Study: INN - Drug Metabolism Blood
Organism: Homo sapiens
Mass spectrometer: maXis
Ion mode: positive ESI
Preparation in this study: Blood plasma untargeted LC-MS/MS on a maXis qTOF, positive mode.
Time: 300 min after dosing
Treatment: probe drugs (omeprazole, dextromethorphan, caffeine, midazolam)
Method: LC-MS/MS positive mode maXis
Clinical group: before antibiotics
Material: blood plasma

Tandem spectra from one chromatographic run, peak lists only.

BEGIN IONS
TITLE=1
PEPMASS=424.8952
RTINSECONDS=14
381.026 100
382.026 27
226.955 23
220.926 21
96.923 18
112.898 17
304.895 17
218.923 17
80.949 16
191.041 13
158.964 13
358.834 13
288.924 12
232.895 11
417.117 11
82.942 10
244.872 10
290.764 10
224.866 9
304.943 9
309.941 9
338.039 9
180.902 9
235.991 9
407.944 9
284.827 9
287.843 9
413.057 9
END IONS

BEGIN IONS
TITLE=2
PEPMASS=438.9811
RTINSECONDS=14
403.004 100
80.947 29
381.023 25
198.860 11
404.006 10
196.863 9
256.817 8
323.014 7
261.038 7
322.931 6
324.731 5
421.021 5
396.993 5
138.909 4
324.038 4
140.899 4
164.926 4
264.850 4
403.932 4
244.866 4
261.008 4
265.940 3
370.742 3
309.012 3
367.058 3
206.890 3
260.993 3
223.778 3
END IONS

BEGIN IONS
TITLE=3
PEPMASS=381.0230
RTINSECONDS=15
203.050 100
381.026 22
198.860 17
80.947 12
254.823 7
255.027 6
337.032 6
138.904 6
207.012 6
140.901 5
191.039 5
221.058 4
135.004 4
200.859 4
200.041 4
164.930 4
206.893 4
256.819 4
264.847 3
END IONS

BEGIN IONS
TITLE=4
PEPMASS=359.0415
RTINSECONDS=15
359.041 100
269.046 26
301.031 9
199.988 7
255.029 6
287.056 5
315.052 5
204.021 4
271.058 3
132.002 2
134.016 2
257.045 2
338.065 2
202.904 2
120.000 1
270.049 1
160.031 1
187.036 1
133.007 1
227.039 1
138.048 1
181.005 1
189.057 1
256.032 1
316.044 1
161.032 1
178.058 1
226.006 1
END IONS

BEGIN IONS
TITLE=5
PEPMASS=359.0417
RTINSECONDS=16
359.042 100
269.047 20
301.034 9
204.021 6
287.056 4
199.989 4
178.061 4
315.050 4
257.040 3
302.044 3
146.014 2
134.018 2
177.022 2
178.005 2
297.036 2
132.002 2
126.982 2
214.955 2
255.030 1
138.050 1
257.801 1
270.044 1
227.078 1
156.020 1
189.055 1
239.038 1
135.002 1
228.015 1
END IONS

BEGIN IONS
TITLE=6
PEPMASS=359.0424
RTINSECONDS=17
359.043 100
269.044 28
204.024 4
200.992 3
257.054 3
255.040 3
315.055 3
199.991 3
287.064 3
203.054 3
241.016 2
243.053 2
283.026 2
132.003 2
237.006 2
207.017 2
299.015 2
302.031 1
162.989 1
161.025 1
198.976 1
270.046 1
131.985 1
284.029 1
121.019 1
243.032 1
178.056 1
301.034 1
END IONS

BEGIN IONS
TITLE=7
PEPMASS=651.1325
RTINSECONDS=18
315.078 100
359.042 56
651.132 25
316.083 10
269.046 7
360.044 7
403.003 4
END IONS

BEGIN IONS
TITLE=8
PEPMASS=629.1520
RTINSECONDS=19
337.060 100
315.079 16
338.062 11
629.151 7
339.066 4
316.083 3
END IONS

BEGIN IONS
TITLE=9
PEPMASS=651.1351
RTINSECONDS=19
315.078 100
359.042 65
651.138 25
316.081 10
360.044 10
361.050 4
403.005 4
203.053 3
END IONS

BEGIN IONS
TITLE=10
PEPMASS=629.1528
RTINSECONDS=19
337.060 100
338.062 13
315.080 12
629.153 11
316.076 3
END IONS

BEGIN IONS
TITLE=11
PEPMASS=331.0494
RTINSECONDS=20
331.051 100
225.052 18
305.051 16
287.052 15
245.039 14
213.051 9
269.047 8
227.058 7
190.038 6
259.061 5
270.051 5
194.008 5
226.054 5
243.065 5
231.063 5
96.913 5
171.078 4
235.102 4
249.277 4
195.038 4
298.156 4
124.007 4
271.017 4
152.971 4
244.068 4
163.057 4
287.008 4
243.029 3
END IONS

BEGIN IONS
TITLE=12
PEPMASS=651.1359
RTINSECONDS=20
315.079 100
359.042 77
651.137 30
316.080 17
360.044 8
317.084 5
269.045 5
361.050 4
337.059 4
438.989 3
353.026 3
END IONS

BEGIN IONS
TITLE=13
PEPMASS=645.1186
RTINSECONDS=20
353.030 100
645.123 18
315.077 9
354.034 9
371.037 8
269.048 6
355.029 5
331.049 4
375.005 4
372.047 3
484.976 3
337.057 3
END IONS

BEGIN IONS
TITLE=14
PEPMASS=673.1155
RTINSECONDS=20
673.119 100
337.060 94
315.078 63
381.023 34
199.986 13
359.048 12
338.071 10
403.005 9
316.076 7
411.978 7
454.958 7
331.057 6
332.056 6
478.983 5
418.997 5
505.123 5
317.100 4
382.028 4
580.483 4
301.086 4
376.009 4
516.949 4
383.027 4
371.040 4
531.977 4
573.996 4
383.119 4
553.019 4
END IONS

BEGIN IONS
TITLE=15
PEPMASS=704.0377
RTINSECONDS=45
644.010 100
645.023 37
646.016 11
376.898 8
269.998 6
510.956 6
482.822 6
288.974 5
488.727 5
487.917 4
END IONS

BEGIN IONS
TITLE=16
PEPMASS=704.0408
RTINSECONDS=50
644.012 100
645.019 11
521.286 5
288.923 4
385.239 4
593.422 4
646.020 4
361.937 3
647.987 3
END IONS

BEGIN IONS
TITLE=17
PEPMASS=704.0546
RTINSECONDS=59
644.009 100
645.019 18
602.029 11
157.088 10
641.796 9
643.129 6
617.762 6
643.939 5
644.940 4
616.785 4
582.848 4
349.006 4
612.972 4
END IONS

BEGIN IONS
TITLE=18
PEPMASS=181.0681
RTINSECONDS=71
181.071 100
138.066 14
141.961 10
106.942 8
95.972 7
163.071 7
159.972 5
END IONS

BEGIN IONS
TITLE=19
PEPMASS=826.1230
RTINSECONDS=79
622.030 100
205.106 19
188.069 16
644.974 11
478.895 9
356.002 8
644.015 8
185.949 7
808.976 7
140.063 7
188.042 7
249.056 7
791.094 7
206.113 6
675.193 6
665.561 6
349.962 5
385.033 5
459.999 5
623.015 5
747.015 5
331.953 5
692.847 5
806.340 5
477.984 4
711.713 4
740.846 4
164.135 4
END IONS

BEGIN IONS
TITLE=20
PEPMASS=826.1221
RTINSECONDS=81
622.025 100
205.096 70
623.027 22
188.070 21
206.101 14
625.034 11
146.059 9
566.992 9
83.021 8
205.069 8
737.642 7
696.929 7
249.060 7
371.968 7
644.001 7
621.848 7
770.041 7
712.816 6
208.096 6
370.891 6
590.164 6
679.046 6
752.603 6
622.718 5
714.930 4
621.052 4
529.066 4
572.812 4
END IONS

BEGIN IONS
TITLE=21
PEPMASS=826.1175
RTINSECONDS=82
622.027 100
205.094 48
623.030 27
188.070 23
132.083 7
430.039 7
429.070 6
456.904 6
720.113 6
523.889 6
207.099 6
228.084 6
458.937 6
789.017 5
170.055 5
423.198 5
316.916 5
621.887 4
626.091 4
724.960 4
559.073 4
753.846 4
747.019 4
760.953 4
576.965 4
643.993 3
623.981 3
516.405 3
END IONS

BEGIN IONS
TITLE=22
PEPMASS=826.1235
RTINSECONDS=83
622.029 100
205.094 42
188.069 25
623.039 9
206.097 7
677.031 5
205.059 5
249.067 4
676.957 4
535.122 4
184.960 4
583.002 4
644.016 4
685.618 4
554.016 4
512.961 4
335.942 3
147.062 3
175.032 3
443.085 3
687.184 3
671.107 3
END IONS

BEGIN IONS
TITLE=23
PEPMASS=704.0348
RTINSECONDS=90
644.011 100
645.017 19
502.746 6
602.010 4
301.217 3
663.931 3
453.952 3
599.876 3
644.093 3
END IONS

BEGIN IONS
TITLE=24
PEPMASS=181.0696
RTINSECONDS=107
181.070 100
124.048 15
97.967 9
159.972 9
125.054 7
123.043 6
141.942 5
END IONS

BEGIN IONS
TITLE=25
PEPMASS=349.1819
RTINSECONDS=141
349.181 100
304.016 16
232.982 13
286.003 8
343.008 8
281.011 6
80.990 5
163.010 5
289.008 5
216.150 5
322.044 4
140.068 4
149.019 4
217.036 4
185.081 4
293.824 4
181.017 3
305.012 3
218.769 3
END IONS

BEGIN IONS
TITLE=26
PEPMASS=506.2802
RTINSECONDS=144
506.282 100
247.087 29
464.043 26
175.114 24
493.770 24
232.982 23
299.119 21
453.185 21
502.274 20
129.102 19
130.007 18
270.106 18
489.852 18
473.301 17
491.279 17
300.109 16
384.257 16
457.061 15
436.279 15
220.136 14
324.192 14
482.253 14
157.111 14
159.084 14
185.061 14
499.275 13
171.108 13
288.192 13
END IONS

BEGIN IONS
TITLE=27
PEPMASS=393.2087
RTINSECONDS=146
393.208 100
240.960 11
276.966 10
328.155 10
267.991 8
320.938 8
298.826 7
196.898 7
332.919 6
340.921 6
363.170 5
365.194 5
END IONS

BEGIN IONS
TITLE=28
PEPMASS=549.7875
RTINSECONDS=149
549.788 100
296.149 25
195.077 15
110.071 14
458.021 12
397.681 11
170.076 10
324.148 10
288.198 10
505.878 10
128.948 9
159.089 9
201.119 9
249.997 9
540.232 9
293.013 8
406.890 8
488.324 8
498.931 8
402.936 7
169.072 7
182.089 7
306.089 7
313.178 7
413.858 7
307.114 7
386.175 6
516.232 6
END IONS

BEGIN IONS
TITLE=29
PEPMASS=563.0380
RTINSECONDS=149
293.011 100
295.005 24
294.018 14
283.065 14
270.974 14
439.105 14
193.206 12
465.042 11
518.254 11
521.943 11
293.995 11
480.005 10
293.097 9
467.029 9
244.016 8
253.045 8
523.959 8
292.859 7
427.015 7
523.934 7
288.084 6
314.992 6
524.976 6
495.004 6
504.173 6
494.848 5
END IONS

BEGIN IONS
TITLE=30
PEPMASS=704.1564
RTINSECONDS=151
644.012 100
274.085 22
317.221 16
645.007 13
275.102 13
179.034 12
609.502 11
646.921 10
143.054 9
126.053 9
356.819 9
652.978 8
270.980 8
202.128 8
529.037 8
607.913 8
293.002 7
204.084 7
271.140 7
499.296 7
567.232 7
155.082 6
167.079 6
201.123 6
232.085 6
407.208 6
423.021 6
456.916 6
END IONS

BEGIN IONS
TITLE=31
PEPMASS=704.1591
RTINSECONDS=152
644.011 100
491.777 13
274.085 12
645.017 10
143.049 7
372.958 7
475.015 7
204.056 6
400.095 6
598.511 6
512.994 6
534.862 6
608.331 6
667.880 6
607.671 5
266.185 5
494.913 5
556.304 5
91.036 5
593.309 5
651.234 5
596.854 4
314.944 4
596.787 4
443.884 4
557.954 4
585.791 4
397.818 4
END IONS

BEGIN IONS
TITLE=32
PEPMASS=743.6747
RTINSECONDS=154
743.675 100
644.011 33
382.165 32
578.307 32
505.275 31
680.354 29
267.154 28
578.219 28
497.198 24
685.553 24
532.949 24
268.124 23
119.022 22
740.375 22
694.862 20
736.367 20
173.121 20
578.737 20
616.619 20
184.069 18
653.345 18
190.087 18
600.729 17
700.173 17
732.322 17
240.081 16
463.172 16
731.674 16
END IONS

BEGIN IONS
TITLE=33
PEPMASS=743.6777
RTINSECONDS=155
743.676 100
504.774 28
680.358 27
382.169 23
268.123 23
578.316 22
240.134 20
497.192 16
742.061 15
651.849 14
737.222 14
136.076 13
663.288 12
666.336 12
560.599 12
737.991 12
633.013 11
681.366 11
321.067 10
732.726 10
337.146 10
642.932 9
735.870 9
169.062 9
296.098 9
505.284 9
547.146 9
171.148 9
END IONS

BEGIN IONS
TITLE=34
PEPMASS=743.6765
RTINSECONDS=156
743.674 100
680.361 20
680.847 16
738.339 14
272.125 13
237.078 12
504.773 12
687.251 12
497.192 12
681.864 12
571.199 11
126.026 11
512.852 11
172.071 11
182.072 11
426.237 11
675.308 11
318.052 10
400.898 10
578.298 10
594.287 10
215.067 10
726.316 10
338.147 9
413.183 9
205.089 9
254.836 9
584.219 9
END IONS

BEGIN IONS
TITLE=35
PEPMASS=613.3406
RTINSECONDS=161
613.342 100
439.080 10
435.077 6
611.100 5
441.086 4
610.260 4
490.763 4
462.149 3
436.885 3
413.048 3
509.677 3
447.857 3
537.161 3
556.910 3
403.003 3
210.931 2
441.197 2
476.818 2
601.254 2
401.241 2
338.878 2
448.909 2
362.055 2
548.841 2
603.688 2
END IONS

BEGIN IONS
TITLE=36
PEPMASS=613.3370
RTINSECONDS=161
613.344 100
439.078 11
435.061 8
482.771 7
586.421 7
556.754 6
519.930 6
515.112 6
599.222 6
554.201 5
345.166 5
456.215 5
283.112 5
300.187 5
195.031 4
285.037 4
515.954 4
312.845 4
327.209 4
440.074 4
439.972 4
384.967 4
434.767 4
572.042 3
444.954 3
567.165 3
592.904 3
611.105 3
END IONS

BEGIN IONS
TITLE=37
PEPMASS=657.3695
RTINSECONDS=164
657.363 100
654.352 20
432.951 11
521.916 11
338.154 11
287.017 11
514.185 10
379.993 10
368.094 9
613.933 9
599.896 9
455.027 8
614.902 8
286.863 8
648.851 8
556.872 8
625.094 7
322.984 6
612.912 6
595.114 6
582.077 5
END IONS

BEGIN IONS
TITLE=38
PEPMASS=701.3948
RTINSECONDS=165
644.008 100
701.397 81
645.019 15
625.975 14
83.021 13
325.974 12
320.040 12
582.813 11
552.892 10
616.798 9
602.024 9
391.071 9
659.425 9
445.977 8
389.850 7
399.965 7
663.066 7
511.319 7
454.952 6
609.887 6
640.115 6
452.217 6
644.985 6
368.969 6
597.716 6
607.312 6
609.093 6
661.932 6
END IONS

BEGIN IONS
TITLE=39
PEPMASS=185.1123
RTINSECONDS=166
185.111 100
157.048 11
142.911 10
140.058 9
181.096 8
179.947 8
144.989 6
145.014 6
163.114 5
END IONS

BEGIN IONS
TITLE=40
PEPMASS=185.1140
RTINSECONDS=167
185.115 100
163.942 10
163.102 8
97.043 7
145.102 7
84.963 6
END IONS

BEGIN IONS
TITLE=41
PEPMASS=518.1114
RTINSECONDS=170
518.118 100
324.067 65
342.081 41
325.074 38
344.075 24
339.166 24
297.052 21
327.077 20
516.188 15
220.028 11
326.063 11
423.042 10
174.127 9
223.028 9
292.111 9
394.988 9
203.029 9
264.909 8
454.870 8
210.058 7
289.108 7
316.053 7
350.135 7
194.066 7
232.996 7
469.973 7
355.188 7
383.005 7
END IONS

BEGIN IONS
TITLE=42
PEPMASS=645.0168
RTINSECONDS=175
645.022 100
424.829 42
482.702 42
272.917 40
460.995 40
404.852 39
543.445 39
405.038 38
586.910 37
603.220 35
206.095 34
318.201 34
211.152 30
305.007 30
311.007 29
395.851 29
551.128 29
338.126 28
436.146 28
363.131 27
412.274 27
533.976 27
342.819 26
416.848 26
424.891 26
448.295 26
198.141 24
348.057 22
END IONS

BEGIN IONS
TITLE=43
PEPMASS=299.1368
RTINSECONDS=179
299.136 100
257.250 14
178.958 12
225.078 11
212.128 10
109.103 10
133.063 9
239.083 9
234.941 9
187.077 9
82.918 8
240.125 8
290.120 7
END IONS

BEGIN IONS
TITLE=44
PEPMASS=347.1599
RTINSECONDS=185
215.119 100
347.160 35
269.128 12
303.997 12
156.008 11
328.957 11
140.067 10
304.018 9
315.137 9
124.039 8
147.121 8
254.100 8
301.033 8
321.069 8
131.067 6
280.956 6
288.044 6
278.892 5
302.120 5
187.119 5
211.094 4
216.115 4
END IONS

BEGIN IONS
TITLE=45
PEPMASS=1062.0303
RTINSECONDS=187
204.085 100
366.137 75
657.234 73
274.091 41
644.004 31
292.095 29
168.065 28
967.856 21
1059.807 20
947.829 20
1060.061 20
669.049 18
1059.235 17
1032.144 17
1060.306 16
971.443 16
1017.912 16
205.085 15
578.614 15
658.245 15
1047.531 15
979.501 15
864.747 14
234.057 14
551.174 14
1039.705 14
935.134 14
780.381 13
END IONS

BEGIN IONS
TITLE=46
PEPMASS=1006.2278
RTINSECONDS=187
644.015 100
999.391 14
222.139 9
645.057 8
375.208 8
451.235 8
312.163 7
478.958 7
998.425 7
204.082 7
833.031 7
848.808 7
302.218 7
514.991 6
543.249 6
528.977 6
880.671 6
645.009 6
233.157 6
698.825 6
706.045 6
993.716 6
420.924 5
134.998 5
570.828 5
823.227 5
835.605 5
865.901 5
END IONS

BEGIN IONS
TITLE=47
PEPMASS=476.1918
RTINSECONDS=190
300.157 100
476.188 63
201.053 36
141.070 21
473.879 15
399.092 12
307.085 12
272.035 11
349.179 11
280.012 11
348.936 11
382.862 10
215.069 10
148.126 10
388.948 9
274.922 9
352.865 9
84.069 8
216.070 8
314.940 8
167.090 8
241.177 8
358.095 8
112.076 7
413.712 7
428.806 7
302.134 6
279.061 5
END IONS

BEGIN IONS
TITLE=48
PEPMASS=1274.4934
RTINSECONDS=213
1274.500 100
1268.731 49
1268.951 41
1271.627 39
1271.762 39
1272.772 39
1231.973 35
795.850 34
389.173 33
1260.286 32
1192.902 32
1135.598 31
1143.917 31
827.700 30
1242.295 29
462.208 29
1154.447 28
1260.982 28
1271.855 27
1231.086 27
1264.538 27
END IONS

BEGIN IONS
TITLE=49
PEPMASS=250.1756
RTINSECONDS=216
250.177 100
203.143 7
227.959 6
84.959 6
83.020 6
102.863 5
204.066 5
232.075 4
END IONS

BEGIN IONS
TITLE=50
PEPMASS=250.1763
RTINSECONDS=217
250.175 100
135.002 8
217.111 8
147.024 7
190.845 6
99.986 4
END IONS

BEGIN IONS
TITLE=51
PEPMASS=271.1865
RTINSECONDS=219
271.187 100
224.204 9
201.056 9
255.177 8
152.948 6
98.987 5
135.044 5
END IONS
